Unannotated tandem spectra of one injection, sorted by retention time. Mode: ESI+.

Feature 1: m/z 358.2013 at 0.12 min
Mz 358.204 Int 19
Mz 341.187 Int 1
Mz 341.095 Int 100
Mz 317.023 Int 1
Mz 313.142 Int 6
Mz 298.955 Int 2
Mz 297.994 Int 2
Mz 297.908 Int 1
Mz 274.972 Int 1
Mz 256.965 Int 53
Mz 229.043 Int 5
Mz 228.089 Int 2
Mz 215.022 Int 1
Mz 214.959 Int 2
Mz 196.916 Int 2
Mz 166.078 Int 2
Mz 165.071 Int 1
Mz 152.063 Int 3
Mz 149.021 Int 2
Mz 100.116 Int 2
Mz 98.977 Int 3
Mz 88.111 Int 2

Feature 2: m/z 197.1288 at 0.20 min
Mz 169.884 Int 6
Mz 155.982 Int 3
Mz 155.970 Int 17
Mz 155.111 Int 35
Mz 155.075 Int 81
Mz 154.970 Int 7
Mz 154.902 Int 7
Mz 154.091 Int 3
Mz 152.920 Int 27
Mz 141.084 Int 18
Mz 137.897 Int 10
Mz 137.101 Int 7
Mz 127.081 Int 4
Mz 127.045 Int 2
Mz 114.948 Int 10
Mz 114.087 Int 4
Mz 113.946 Int 18
Mz 113.065 Int 7
Mz 113.030 Int 100
Mz 96.039 Int 3
Mz 95.058 Int 3
Mz 57.071 Int 5

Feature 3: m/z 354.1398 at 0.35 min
Mz 337.203 Int 3
Mz 337.173 Int 3
Mz 337.140 Int 3
Mz 337.099 Int 13
Mz 319.136 Int 3
Mz 319.090 Int 1
Mz 268.990 Int 1
Mz 265.117 Int 4
Mz 252.159 Int 2
Mz 247.107 Int 33
Mz 189.068 Int 12
Mz 171.131 Int 2
Mz 171.059 Int 2
Mz 131.062 Int 1
Mz 131.028 Int 100
Mz 87.040 Int 1
Mz 59.050 Int 7

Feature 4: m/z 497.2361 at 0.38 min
Mz 497.236 Int 93
Mz 415.154 Int 2
Mz 414.899 Int 6
Mz 399.027 Int 1
Mz 398.924 Int 34
Mz 333.069 Int 1
Mz 332.894 Int 22
Mz 317.023 Int 1
Mz 316.921 Int 100
Mz 300.947 Int 26
Mz 235.019 Int 1
Mz 234.917 Int 49
Mz 218.944 Int 65
Mz 202.971 Int 2
Mz 136.940 Int 96

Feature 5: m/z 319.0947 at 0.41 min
Mz 319.095 Int 100
Mz 301.141 Int 1
Mz 274.910 Int 3
Mz 258.973 Int 1
Mz 236.916 Int 13
Mz 234.916 Int 2
Mz 220.941 Int 25
Mz 220.905 Int 2
Mz 218.942 Int 12
Mz 176.872 Int 1
Mz 160.900 Int 1
Mz 138.938 Int 47
Mz 137.943 Int 1
Mz 136.940 Int 29
Mz 122.924 Int 1
Mz 94.931 Int 2

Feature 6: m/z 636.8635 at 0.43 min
Mz 636.863 Int 100
Mz 577.082 Int 30
Mz 577.020 Int 34
Mz 562.935 Int 25
Mz 554.854 Int 29
Mz 539.022 Int 17
Mz 538.880 Int 57
Mz 472.860 Int 31
Mz 456.893 Int 72
Mz 440.898 Int 15
Mz 425.132 Int 22
Mz 391.052 Int 18
Mz 374.881 Int 28
Mz 368.940 Int 14
Mz 316.918 Int 19
Mz 300.952 Int 34
Mz 292.878 Int 87
Mz 276.904 Int 36
Mz 226.984 Int 16
Mz 176.873 Int 15
Mz 136.939 Int 21
Mz 112.894 Int 21

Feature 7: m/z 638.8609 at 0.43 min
Mz 638.853 Int 10
Mz 621.206 Int 13
Mz 594.907 Int 8
Mz 579.041 Int 8
Mz 578.807 Int 17
Mz 556.917 Int 35
Mz 540.929 Int 44
Mz 540.857 Int 13
Mz 521.164 Int 9
Mz 474.910 Int 29
Mz 474.832 Int 11
Mz 458.888 Int 8
Mz 392.905 Int 53
Mz 376.931 Int 100
Mz 360.952 Int 26
Mz 316.966 Int 15
Mz 316.927 Int 11
Mz 294.929 Int 42
Mz 294.871 Int 9
Mz 278.957 Int 13
Mz 218.943 Int 9
Mz 136.941 Int 17

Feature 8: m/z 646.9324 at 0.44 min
Mz 629.205 Int 42
Mz 602.984 Int 19
Mz 586.925 Int 28
Mz 586.889 Int 50
Mz 586.865 Int 29
Mz 564.896 Int 18
Mz 548.891 Int 27
Mz 548.856 Int 24
Mz 483.005 Int 33
Mz 466.963 Int 19
Mz 466.903 Int 39
Mz 425.130 Int 32
Mz 409.167 Int 100
Mz 400.892 Int 28
Mz 384.921 Int 25
Mz 324.905 Int 26
Mz 318.922 Int 25
Mz 300.945 Int 35
Mz 284.978 Int 23
Mz 218.938 Int 20
Mz 160.900 Int 33
Mz 136.941 Int 30

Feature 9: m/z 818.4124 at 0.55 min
Mz 818.407 Int 27
Mz 432.237 Int 49
Mz 415.211 Int 100
Mz 404.205 Int 16
Mz 397.198 Int 2
Mz 387.180 Int 27
Mz 295.118 Int 1
Mz 281.138 Int 6
Mz 267.123 Int 2
Mz 135.080 Int 3
Mz 119.086 Int 11
Mz 105.070 Int 1

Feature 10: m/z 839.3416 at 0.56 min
Mz 839.336 Int 14
Mz 453.166 Int 100
Mz 425.135 Int 29

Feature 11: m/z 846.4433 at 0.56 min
Mz 846.436 Int 19
Mz 432.236 Int 51
Mz 415.209 Int 100
Mz 413.890 Int 1
Mz 397.200 Int 4
Mz 295.118 Int 4
Mz 281.138 Int 13
Mz 135.080 Int 6
Mz 119.086 Int 14

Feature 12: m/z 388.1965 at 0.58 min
Mz 371.222 Int 5
Mz 371.190 Int 4
Mz 370.210 Int 3
Mz 329.195 Int 3
Mz 282.102 Int 7
Mz 268.125 Int 10
Mz 267.124 Int 5
Mz 266.107 Int 4
Mz 148.067 Int 3
Mz 147.065 Int 7
Mz 129.054 Int 4
Mz 122.067 Int 6
Mz 121.064 Int 14
Mz 119.052 Int 5
Mz 111.045 Int 3
Mz 106.074 Int 75
Mz 105.070 Int 100
Mz 93.071 Int 4
Mz 88.113 Int 4
Mz 79.056 Int 3
Mz 77.040 Int 5
Mz 69.035 Int 4

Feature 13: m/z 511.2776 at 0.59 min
Mz 511.282 Int 100
Mz 476.348 Int 7
Mz 466.176 Int 5
Mz 453.179 Int 45
Mz 453.154 Int 22
Mz 451.233 Int 6
Mz 437.206 Int 4
Mz 437.193 Int 4
Mz 97.077 Int 54
Mz 96.920 Int 3

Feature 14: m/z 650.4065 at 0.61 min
Mz 650.399 Int 100
Mz 590.363 Int 2
Mz 454.176 Int 7
Mz 453.162 Int 1
Mz 439.202 Int 3
Mz 438.182 Int 1
Mz 437.205 Int 6
Mz 437.185 Int 7
Mz 432.230 Int 8
Mz 415.210 Int 33
Mz 404.207 Int 2
Mz 387.182 Int 2
Mz 300.137 Int 6
Mz 281.142 Int 6
Mz 236.203 Int 2
Mz 236.172 Int 3
Mz 236.136 Int 3
Mz 236.122 Int 5
Mz 235.077 Int 1
Mz 219.174 Int 66
Mz 119.087 Int 6

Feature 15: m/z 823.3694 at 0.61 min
Mz 823.361 Int 30
Mz 453.164 Int 1
Mz 437.192 Int 100
Mz 409.161 Int 22

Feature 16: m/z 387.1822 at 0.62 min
Mz 387.183 Int 100
Mz 369.164 Int 2
Mz 331.130 Int 36
Mz 327.081 Int 1
Mz 286.144 Int 1
Mz 281.099 Int 2
Mz 275.068 Int 5
Mz 267.122 Int 5
Mz 233.080 Int 1
Mz 231.078 Int 2
Mz 227.055 Int 1
Mz 219.134 Int 1
Mz 175.015 Int 13
Mz 147.064 Int 2
Mz 133.065 Int 1
Mz 129.054 Int 2
Mz 121.065 Int 9
Mz 119.048 Int 2
Mz 105.070 Int 52
Mz 93.068 Int 1
Mz 79.053 Int 1
Mz 77.039 Int 2

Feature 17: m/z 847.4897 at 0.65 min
Mz 433.241 Int 50
Mz 432.236 Int 50
Mz 416.214 Int 99
Mz 415.210 Int 100
Mz 398.204 Int 3
Mz 397.200 Int 3
Mz 296.120 Int 2
Mz 295.117 Int 4
Mz 282.141 Int 6
Mz 281.138 Int 13
Mz 147.065 Int 1
Mz 136.084 Int 2
Mz 135.081 Int 6
Mz 120.089 Int 6
Mz 119.086 Int 17

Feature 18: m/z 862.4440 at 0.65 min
Mz 862.432 Int 40
Mz 453.170 Int 1
Mz 448.312 Int 1
Mz 448.231 Int 20
Mz 447.248 Int 1
Mz 437.197 Int 1
Mz 433.234 Int 2
Mz 432.237 Int 46
Mz 431.204 Int 24
Mz 430.217 Int 3
Mz 417.212 Int 1
Mz 416.212 Int 5
Mz 415.210 Int 100
Mz 413.193 Int 8
Mz 397.209 Int 4
Mz 297.133 Int 17
Mz 281.135 Int 4
Mz 279.121 Int 3
Mz 135.080 Int 3
Mz 133.063 Int 3
Mz 119.085 Int 10

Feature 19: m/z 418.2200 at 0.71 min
Mz 418.216 Int 100
Mz 401.190 Int 1
Mz 400.200 Int 3
Mz 284.142 Int 2
Mz 283.138 Int 2
Mz 282.140 Int 1
Mz 249.111 Int 2
Mz 137.085 Int 2
Mz 136.085 Int 5
Mz 135.082 Int 4
Mz 134.067 Int 2
Mz 133.064 Int 4
Mz 129.056 Int 2
Mz 122.098 Int 2
Mz 121.093 Int 10
Mz 120.089 Int 36
Mz 119.086 Int 38
Mz 118.077 Int 1
Mz 117.073 Int 1
Mz 108.089 Int 2
Mz 92.059 Int 1
Mz 91.058 Int 1

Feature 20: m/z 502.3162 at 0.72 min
Mz 500.696 Int 3
Mz 415.210 Int 100
Mz 397.204 Int 3
Mz 295.119 Int 2
Mz 281.137 Int 10
Mz 135.080 Int 11
Mz 133.065 Int 2
Mz 119.086 Int 47
Mz 88.113 Int 87
Mz 88.077 Int 66
Mz 70.067 Int 3

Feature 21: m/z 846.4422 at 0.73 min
Mz 846.439 Int 13
Mz 432.237 Int 33
Mz 415.210 Int 100
Mz 397.200 Int 3
Mz 295.118 Int 2
Mz 281.138 Int 10
Mz 135.081 Int 4
Mz 119.086 Int 11

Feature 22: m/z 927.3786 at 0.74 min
Mz 927.377 Int 56
Mz 867.355 Int 46
Mz 513.177 Int 100
Mz 513.118 Int 2
Mz 512.116 Int 1
Mz 453.155 Int 18
Mz 379.106 Int 2

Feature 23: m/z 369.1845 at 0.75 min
Mz 369.182 Int 78
Mz 352.277 Int 4
Mz 334.239 Int 2
Mz 313.120 Int 100
Mz 309.178 Int 2
Mz 282.182 Int 1
Mz 257.056 Int 14
Mz 227.052 Int 2
Mz 227.044 Int 3
Mz 175.015 Int 5
Mz 147.111 Int 1
Mz 145.101 Int 1
Mz 133.062 Int 2
Mz 129.070 Int 2
Mz 119.084 Int 1
Mz 83.051 Int 11
Mz 57.072 Int 1
Mz 55.059 Int 2

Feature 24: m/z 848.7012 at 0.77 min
Mz 641.786 Int 2
Mz 641.286 Int 1
Mz 434.243 Int 19
Mz 434.188 Int 1
Mz 433.241 Int 28
Mz 432.236 Int 18
Mz 417.217 Int 65
Mz 416.214 Int 100
Mz 415.210 Int 67
Mz 398.204 Int 1
Mz 397.201 Int 1
Mz 296.121 Int 1
Mz 295.117 Int 1
Mz 283.145 Int 2
Mz 282.141 Int 6
Mz 281.138 Int 7
Mz 136.084 Int 1
Mz 135.080 Int 4
Mz 120.089 Int 6
Mz 119.086 Int 16

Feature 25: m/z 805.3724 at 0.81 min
Mz 805.361 Int 35
Mz 437.192 Int 100
Mz 421.221 Int 2
Mz 391.176 Int 12

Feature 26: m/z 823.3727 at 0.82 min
Mz 823.375 Int 60
Mz 455.167 Int 4
Mz 454.173 Int 1
Mz 453.167 Int 3
Mz 439.201 Int 8
Mz 438.195 Int 12
Mz 437.192 Int 100
Mz 409.172 Int 32
Mz 408.185 Int 8
Mz 407.182 Int 6

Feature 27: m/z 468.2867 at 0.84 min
Mz 468.284 Int 100
Mz 451.363 Int 3
Mz 451.166 Int 10
Mz 450.364 Int 1
Mz 433.333 Int 4
Mz 433.153 Int 1
Mz 432.347 Int 1
Mz 427.134 Int 1
Mz 415.323 Int 4
Mz 414.340 Int 2
Mz 405.341 Int 1
Mz 395.097 Int 6
Mz 377.095 Int 1
Mz 369.195 Int 1
Mz 339.028 Int 2
Mz 331.128 Int 2
Mz 283.178 Int 1
Mz 239.151 Int 1
Mz 184.074 Int 7
Mz 100.112 Int 29
Mz 83.087 Int 2
Mz 55.056 Int 1

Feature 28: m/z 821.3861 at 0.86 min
Mz 821.382 Int 43
Mz 453.166 Int 6
Mz 437.192 Int 100
Mz 407.182 Int 72

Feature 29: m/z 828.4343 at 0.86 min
Mz 828.430 Int 31
Mz 768.259 Int 1
Mz 460.270 Int 21
Mz 444.245 Int 1
Mz 438.193 Int 2
Mz 437.190 Int 1
Mz 432.236 Int 7
Mz 415.209 Int 34
Mz 414.309 Int 1
Mz 414.283 Int 2
Mz 414.227 Int 92
Mz 397.198 Int 100
Mz 281.139 Int 2
Mz 263.126 Int 13
Mz 247.132 Int 2
Mz 217.124 Int 2
Mz 207.098 Int 2
Mz 159.116 Int 1
Mz 135.081 Int 2
Mz 119.086 Int 14
Mz 117.071 Int 1

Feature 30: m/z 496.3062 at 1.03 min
Mz 496.305 Int 100
Mz 494.717 Int 1
Mz 479.362 Int 3
Mz 478.321 Int 2
Mz 415.354 Int 1
Mz 397.199 Int 39
Mz 283.180 Int 1
Mz 263.127 Int 38
Mz 230.245 Int 1
Mz 230.138 Int 1
Mz 197.191 Int 1
Mz 186.079 Int 1
Mz 185.077 Int 1
Mz 184.074 Int 2
Mz 135.081 Int 1
Mz 119.086 Int 6
Mz 100.113 Int 31
Mz 95.048 Int 1
Mz 83.087 Int 2
Mz 55.058 Int 1

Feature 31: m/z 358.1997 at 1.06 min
Mz 358.198 Int 52
Mz 341.193 Int 6
Mz 341.094 Int 100
Mz 317.021 Int 2
Mz 313.153 Int 6
Mz 313.141 Int 5
Mz 305.245 Int 3
Mz 297.997 Int 2
Mz 265.077 Int 2
Mz 256.965 Int 41
Mz 229.044 Int 7
Mz 228.099 Int 10
Mz 205.090 Int 5
Mz 173.134 Int 8
Mz 165.075 Int 2
Mz 152.062 Int 2
Mz 149.025 Int 10
Mz 119.084 Int 1
Mz 98.973 Int 2
Mz 91.055 Int 4
Mz 77.042 Int 2
Mz 59.063 Int 3

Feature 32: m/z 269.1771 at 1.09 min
Mz 269.176 Int 44
Mz 213.114 Int 29
Mz 212.115 Int 9
Mz 210.142 Int 2
Mz 209.122 Int 1
Mz 167.076 Int 1
Mz 157.051 Int 20
Mz 156.051 Int 11
Mz 155.045 Int 8
Mz 153.112 Int 1
Mz 123.117 Int 1
Mz 121.103 Int 1
Mz 100.990 Int 95
Mz 99.991 Int 4
Mz 98.985 Int 100
Mz 82.979 Int 4
Mz 80.975 Int 8
Mz 58.078 Int 2
Mz 57.074 Int 2

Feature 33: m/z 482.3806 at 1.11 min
Mz 465.357 Int 63
Mz 464.300 Int 8
Mz 447.347 Int 78
Mz 429.336 Int 60
Mz 422.230 Int 21
Mz 422.181 Int 9
Mz 419.350 Int 19
Mz 411.328 Int 17
Mz 405.333 Int 9
Mz 401.340 Int 25
Mz 383.327 Int 17
Mz 359.254 Int 8
Mz 297.154 Int 8
Mz 291.235 Int 9
Mz 279.228 Int 19
Mz 275.192 Int 7
Mz 267.167 Int 8
Mz 205.155 Int 7
Mz 184.072 Int 100
Mz 125.000 Int 9
Mz 104.112 Int 10
Mz 100.114 Int 26

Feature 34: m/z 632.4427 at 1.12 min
Mz 632.442 Int 4
Mz 366.276 Int 100
Mz 267.170 Int 16
Mz 211.109 Int 4
Mz 155.046 Int 2
Mz 100.113 Int 19

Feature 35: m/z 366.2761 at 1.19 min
Mz 366.277 Int 100
Mz 279.093 Int 5
Mz 267.172 Int 33
Mz 211.110 Int 14
Mz 155.047 Int 9
Mz 100.114 Int 100
Mz 98.986 Int 25
Mz 88.114 Int 14
Mz 88.077 Int 4
Mz 83.087 Int 11
Mz 55.058 Int 3

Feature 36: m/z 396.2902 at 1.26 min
Mz 396.290 Int 100
Mz 379.312 Int 13
Mz 379.296 Int 2
Mz 379.266 Int 2
Mz 379.178 Int 2
Mz 336.241 Int 1
Mz 297.228 Int 2
Mz 295.188 Int 3
Mz 239.149 Int 1
Mz 184.073 Int 1
Mz 133.088 Int 1
Mz 100.113 Int 75
Mz 83.087 Int 8
Mz 55.056 Int 1

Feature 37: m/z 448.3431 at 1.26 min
Mz 448.340 Int 83
Mz 431.174 Int 100
Mz 413.296 Int 2
Mz 375.110 Int 17
Mz 335.177 Int 4
Mz 319.049 Int 5
Mz 297.127 Int 2
Mz 279.120 Int 2
Mz 279.108 Int 3
Mz 271.207 Int 2
Mz 243.017 Int 1
Mz 241.064 Int 2
Mz 223.051 Int 7
Mz 215.143 Int 1
Mz 85.029 Int 2

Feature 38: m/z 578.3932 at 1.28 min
Mz 578.393 Int 13
Mz 561.272 Int 1
Mz 520.340 Int 100
Mz 502.329 Int 7
Mz 451.164 Int 1
Mz 184.073 Int 14
Mz 104.108 Int 2

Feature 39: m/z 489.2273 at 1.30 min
Mz 489.231 Int 100
Mz 472.324 Int 3
Mz 472.274 Int 7
Mz 416.234 Int 2
Mz 416.214 Int 3
Mz 310.172 Int 3
Mz 250.119 Int 9
Mz 249.113 Int 6
Mz 232.116 Int 2
Mz 232.095 Int 1
Mz 135.080 Int 3
Mz 134.064 Int 1
Mz 133.066 Int 9
Mz 120.091 Int 1
Mz 119.085 Int 4
Mz 117.065 Int 1
Mz 105.070 Int 1
Mz 59.063 Int 30

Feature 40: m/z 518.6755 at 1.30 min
Mz 501.398 Int 84
Mz 483.393 Int 41
Mz 473.191 Int 14
Mz 464.361 Int 27
Mz 456.199 Int 40
Mz 455.185 Int 53
Mz 419.315 Int 38
Mz 415.205 Int 25
Mz 319.203 Int 100
Mz 184.073 Int 63
Mz 143.156 Int 30
Mz 119.085 Int 20
Mz 104.103 Int 57
Mz 100.116 Int 67
Mz 88.116 Int 44

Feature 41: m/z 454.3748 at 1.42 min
Mz 454.377 Int 100
Mz 437.353 Int 65
Mz 419.346 Int 7
Mz 419.234 Int 2
Mz 418.351 Int 2
Mz 413.284 Int 3
Mz 391.319 Int 4
Mz 355.215 Int 6
Mz 350.201 Int 3
Mz 313.273 Int 25
Mz 283.173 Int 29
Mz 243.239 Int 2
Mz 221.117 Int 9
Mz 177.113 Int 7
Mz 155.194 Int 4
Mz 149.025 Int 5
Mz 133.087 Int 14
Mz 133.065 Int 4
Mz 101.115 Int 6
Mz 100.113 Int 65
Mz 89.062 Int 8
Mz 83.088 Int 5

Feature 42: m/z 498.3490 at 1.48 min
Mz 498.346 Int 100
Mz 481.385 Int 1
Mz 480.336 Int 8
Mz 463.378 Int 1
Mz 417.373 Int 1
Mz 399.251 Int 1
Mz 372.970 Int 1
Mz 315.278 Int 1
Mz 186.077 Int 10
Mz 185.076 Int 12
Mz 184.073 Int 26
Mz 171.117 Int 1
Mz 125.000 Int 1
Mz 105.111 Int 1
Mz 104.107 Int 2
Mz 100.112 Int 1
Mz 86.097 Int 1

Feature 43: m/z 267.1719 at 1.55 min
Mz 267.175 Int 38
Mz 249.185 Int 1
Mz 225.135 Int 8
Mz 211.115 Int 16
Mz 184.191 Int 2
Mz 184.180 Int 4
Mz 184.076 Int 3
Mz 155.052 Int 13
Mz 98.985 Int 100
Mz 97.038 Int 1
Mz 80.974 Int 4
Mz 62.964 Int 2
Mz 57.076 Int 1

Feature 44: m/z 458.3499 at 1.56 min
Mz 458.346 Int 100
Mz 441.320 Int 94
Mz 423.344 Int 11
Mz 405.337 Int 8
Mz 400.371 Int 5
Mz 400.338 Int 18
Mz 338.226 Int 6
Mz 315.181 Int 37
Mz 291.231 Int 12
Mz 278.202 Int 4
Mz 247.197 Int 3
Mz 245.221 Int 5
Mz 189.164 Int 6
Mz 181.164 Int 2
Mz 177.108 Int 4
Mz 165.093 Int 9
Mz 133.085 Int 4
Mz 121.064 Int 5
Mz 119.085 Int 7
Mz 100.115 Int 3
Mz 89.063 Int 5
Mz 85.102 Int 3

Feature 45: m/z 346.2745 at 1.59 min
Mz 346.274 Int 100
Mz 329.241 Int 9
Mz 329.234 Int 13
Mz 329.086 Int 5
Mz 329.070 Int 5
Mz 329.006 Int 75
Mz 269.136 Int 5
Mz 262.122 Int 4
Mz 252.997 Int 12
Mz 251.012 Int 3
Mz 250.998 Int 7
Mz 229.004 Int 3
Mz 226.076 Int 4
Mz 196.037 Int 4
Mz 182.020 Int 3
Mz 176.991 Int 11
Mz 174.991 Int 28
Mz 135.121 Int 3
Mz 113.104 Int 5
Mz 100.112 Int 4
Mz 98.984 Int 36
Mz 59.063 Int 3

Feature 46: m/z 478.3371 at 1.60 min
Mz 476.818 Int 3
Mz 461.186 Int 100
Mz 460.283 Int 3
Mz 460.180 Int 7
Mz 450.202 Int 7
Mz 436.173 Int 17
Mz 433.155 Int 11
Mz 419.254 Int 9
Mz 405.123 Int 31
Mz 377.093 Int 18
Mz 349.059 Int 4
Mz 337.274 Int 10
Mz 321.032 Int 10
Mz 297.131 Int 3
Mz 271.206 Int 7
Mz 229.001 Int 8
Mz 223.052 Int 5
Mz 183.045 Int 5
Mz 163.012 Int 7
Mz 147.019 Int 6
Mz 124.998 Int 3
Mz 86.096 Int 3

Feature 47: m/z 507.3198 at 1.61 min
Mz 507.325 Int 100
Mz 498.317 Int 2
Mz 496.338 Int 79
Mz 480.292 Int 2
Mz 478.327 Int 16
Mz 468.774 Int 2
Mz 462.275 Int 9
Mz 462.179 Int 4
Mz 459.284 Int 2
Mz 459.248 Int 43
Mz 459.216 Int 2
Mz 415.210 Int 2
Mz 360.056 Int 2
Mz 313.275 Int 10
Mz 258.107 Int 2
Mz 240.103 Int 2
Mz 221.019 Int 2
Mz 195.057 Int 3
Mz 184.072 Int 20
Mz 166.061 Int 1
Mz 104.107 Int 11
Mz 86.100 Int 2

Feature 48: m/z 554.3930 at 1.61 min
Mz 554.394 Int 13
Mz 496.339 Int 100
Mz 478.328 Int 8
Mz 184.073 Int 13
Mz 104.107 Int 3

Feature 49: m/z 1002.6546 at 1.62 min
Mz 1002.656 Int 100
Mz 991.670 Int 14
Mz 754.989 Int 1
Mz 518.318 Int 4
Mz 510.358 Int 1
Mz 496.340 Int 5
Mz 459.250 Int 1
Mz 104.108 Int 1

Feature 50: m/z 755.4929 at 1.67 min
Mz 755.493 Int 100
Mz 695.261 Int 10
Mz 693.278 Int 6
Mz 633.193 Int 2
Mz 619.205 Int 2
Mz 592.179 Int 2
Mz 592.157 Int 2
Mz 544.320 Int 2
Mz 523.359 Int 2
Mz 522.355 Int 5
Mz 519.325 Int 43
Mz 518.322 Int 93
Mz 515.315 Int 4
Mz 507.831 Int 3
Mz 497.344 Int 35
Mz 496.341 Int 75
Mz 479.334 Int 4
Mz 478.330 Int 7
Mz 460.253 Int 8
Mz 459.251 Int 22
Mz 184.071 Int 9
Mz 104.108 Int 9

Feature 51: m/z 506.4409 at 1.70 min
Mz 506.441 Int 100
Mz 504.827 Int 1
Mz 489.372 Int 1
Mz 489.344 Int 1
Mz 489.254 Int 1
Mz 471.202 Int 1
Mz 461.270 Int 1
Mz 461.183 Int 10
Mz 446.185 Int 2
Mz 445.196 Int 1
Mz 433.161 Int 4
Mz 433.134 Int 1
Mz 407.343 Int 1
Mz 405.126 Int 1
Mz 377.089 Int 1
Mz 365.289 Int 1
Mz 336.189 Int 1
Mz 321.035 Int 1
Mz 239.143 Int 2
Mz 133.083 Int 1
Mz 104.109 Int 1
Mz 100.112 Int 17

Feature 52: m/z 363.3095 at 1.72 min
Mz 346.240 Int 24
Mz 307.140 Int 22
Mz 280.192 Int 16
Mz 280.163 Int 5
Mz 279.145 Int 27
Mz 252.135 Int 15
Mz 242.982 Int 35
Mz 227.199 Int 29
Mz 223.153 Int 5
Mz 222.915 Int 14
Mz 198.976 Int 59
Mz 195.121 Int 100
Mz 186.996 Int 9
Mz 177.114 Int 45
Mz 154.936 Int 24
Mz 133.087 Int 58
Mz 89.063 Int 24
Mz 84.082 Int 18
Mz 59.063 Int 18
Mz 57.071 Int 7

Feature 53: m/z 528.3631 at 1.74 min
Mz 528.363 Int 100
Mz 526.637 Int 1
Mz 511.405 Int 1
Mz 510.302 Int 2
Mz 504.356 Int 1
Mz 498.781 Int 1
Mz 487.199 Int 1
Mz 478.333 Int 2
Mz 469.290 Int 36
Mz 425.267 Int 4
Mz 387.291 Int 2
Mz 372.189 Int 1
Mz 345.299 Int 2
Mz 339.291 Int 4
Mz 289.276 Int 1
Mz 289.269 Int 1
Mz 184.074 Int 1
Mz 161.020 Int 1
Mz 131.009 Int 1
Mz 104.108 Int 5

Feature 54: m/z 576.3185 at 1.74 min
Mz 576.321 Int 100
Mz 559.798 Int 1
Mz 559.299 Int 13
Mz 558.463 Int 2
Mz 546.322 Int 1
Mz 520.344 Int 1
Mz 518.317 Int 2
Mz 516.158 Int 2
Mz 477.215 Int 89
Mz 459.237 Int 1
Mz 435.167 Int 98
Mz 423.214 Int 2
Mz 417.153 Int 2
Mz 379.105 Int 10
Mz 229.003 Int 31
Mz 184.072 Int 2
Mz 183.041 Int 10
Mz 165.031 Int 3
Mz 147.022 Int 2
Mz 119.086 Int 3
Mz 117.012 Int 1
Mz 100.113 Int 11

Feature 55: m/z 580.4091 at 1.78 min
Mz 580.409 Int 15
Mz 522.356 Int 100
Mz 504.344 Int 7
Mz 184.073 Int 10
Mz 104.108 Int 2

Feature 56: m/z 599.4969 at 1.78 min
Mz 599.492 Int 44
Mz 539.348 Int 2
Mz 526.287 Int 2
Mz 500.314 Int 2
Mz 337.198 Int 1
Mz 319.194 Int 100
Mz 318.183 Int 2
Mz 219.174 Int 2
Mz 59.064 Int 4

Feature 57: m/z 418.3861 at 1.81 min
Mz 418.389 Int 100
Mz 401.291 Int 2
Mz 383.318 Int 3
Mz 383.277 Int 3
Mz 383.241 Int 1
Mz 377.172 Int 2
Mz 358.171 Int 6
Mz 345.214 Int 4
Mz 345.193 Int 1
Mz 335.209 Int 1
Mz 320.204 Int 2
Mz 319.191 Int 7
Mz 319.166 Int 1
Mz 175.145 Int 2
Mz 159.081 Int 1
Mz 157.089 Int 1
Mz 133.065 Int 2
Mz 100.114 Int 48
Mz 88.114 Int 2
Mz 83.086 Int 5
Mz 55.054 Int 1

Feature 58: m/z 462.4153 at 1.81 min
Mz 462.415 Int 100
Mz 445.216 Int 7
Mz 445.181 Int 3
Mz 445.112 Int 4
Mz 421.205 Int 2
Mz 402.202 Int 27
Mz 401.200 Int 8
Mz 363.323 Int 4
Mz 363.301 Int 4
Mz 343.195 Int 2
Mz 341.030 Int 5
Mz 324.986 Int 2
Mz 319.198 Int 2
Mz 313.014 Int 1
Mz 311.262 Int 2
Mz 282.182 Int 4
Mz 281.183 Int 5
Mz 239.057 Int 3
Mz 195.119 Int 2
Mz 115.049 Int 1
Mz 100.113 Int 27
Mz 83.090 Int 2

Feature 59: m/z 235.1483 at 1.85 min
Mz 220.123 Int 100
Mz 219.116 Int 12
Mz 218.117 Int 6
Mz 205.103 Int 42
Mz 204.098 Int 2
Mz 204.089 Int 2
Mz 203.089 Int 8
Mz 203.074 Int 2
Mz 190.074 Int 8
Mz 189.071 Int 2
Mz 187.058 Int 1
Mz 179.106 Int 9
Mz 178.082 Int 1
Mz 134.036 Int 3
Mz 109.069 Int 1
Mz 100.111 Int 2
Mz 83.085 Int 4

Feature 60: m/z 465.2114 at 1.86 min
Mz 448.352 Int 11
Mz 448.240 Int 4
Mz 331.145 Int 60
Mz 313.147 Int 6
Mz 313.131 Int 10
Mz 299.118 Int 6
Mz 281.110 Int 16
Mz 259.013 Int 9
Mz 237.161 Int 22
Mz 236.154 Int 3
Mz 235.148 Int 100
Mz 234.139 Int 3
Mz 225.058 Int 3
Mz 223.147 Int 11
Mz 220.125 Int 36
Mz 205.102 Int 3
Mz 197.069 Int 4
Mz 167.063 Int 7
Mz 165.048 Int 4
Mz 149.049 Int 3
Mz 131.086 Int 5
Mz 119.087 Int 9

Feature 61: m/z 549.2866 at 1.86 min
Mz 549.284 Int 100
Mz 547.635 Int 2
Mz 532.277 Int 27
Mz 531.414 Int 2
Mz 531.365 Int 6
Mz 490.238 Int 5
Mz 489.249 Int 1
Mz 489.215 Int 1
Mz 437.195 Int 5
Mz 435.174 Int 2
Mz 412.200 Int 1
Mz 398.202 Int 1
Mz 264.133 Int 1
Mz 263.124 Int 2
Mz 235.154 Int 1
Mz 185.077 Int 3
Mz 184.073 Int 11
Mz 133.065 Int 2
Mz 120.090 Int 2
Mz 119.084 Int 6
Mz 104.108 Int 2
Mz 59.063 Int 7

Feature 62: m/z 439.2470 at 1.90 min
Mz 439.249 Int 35
Mz 422.348 Int 2
Mz 421.298 Int 1
Mz 379.245 Int 2
Mz 379.216 Int 18
Mz 337.205 Int 2
Mz 320.199 Int 3
Mz 319.195 Int 100
Mz 305.175 Int 2
Mz 267.289 Int 2
Mz 263.127 Int 4
Mz 207.104 Int 3
Mz 199.115 Int 1
Mz 161.132 Int 2
Mz 149.097 Int 1
Mz 135.079 Int 4
Mz 133.064 Int 2

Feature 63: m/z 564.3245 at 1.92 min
Mz 564.323 Int 100
Mz 547.277 Int 14
Mz 529.440 Int 2
Mz 504.259 Int 3
Mz 465.218 Int 20
Mz 435.164 Int 4
Mz 413.193 Int 5
Mz 340.254 Int 5
Mz 339.254 Int 5
Mz 331.144 Int 19
Mz 327.286 Int 2
Mz 313.135 Int 6
Mz 283.176 Int 3
Mz 281.110 Int 2
Mz 237.166 Int 7
Mz 235.147 Int 29
Mz 223.149 Int 6
Mz 220.125 Int 7
Mz 133.064 Int 2
Mz 119.084 Int 4
Mz 100.112 Int 14
Mz 83.087 Int 2

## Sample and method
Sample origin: Homo sapiens
Sample: material: plasma; method: reversed-phase LC-MS, positive mode, QTOF; treatment: rest; clinical group: healthy control
Project: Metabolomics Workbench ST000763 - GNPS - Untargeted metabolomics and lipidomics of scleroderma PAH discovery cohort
